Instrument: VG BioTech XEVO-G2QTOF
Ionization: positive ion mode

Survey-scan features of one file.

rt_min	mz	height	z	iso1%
1.51	111.009	1.8e2	-	-
5.14	510.185	3.1e2	-	-
5.87	529.206	9.8e1	-	-
11.77	89.506	1.0e2	-	-
11.90	149.931	1.8e2	-	-
12.03	68.993	6.4e1	-	-
12.13	89.509	8.5e1	-	-
12.24	113.966	5.7e1	-	-
12.36	89.506	1.0e2	-	-
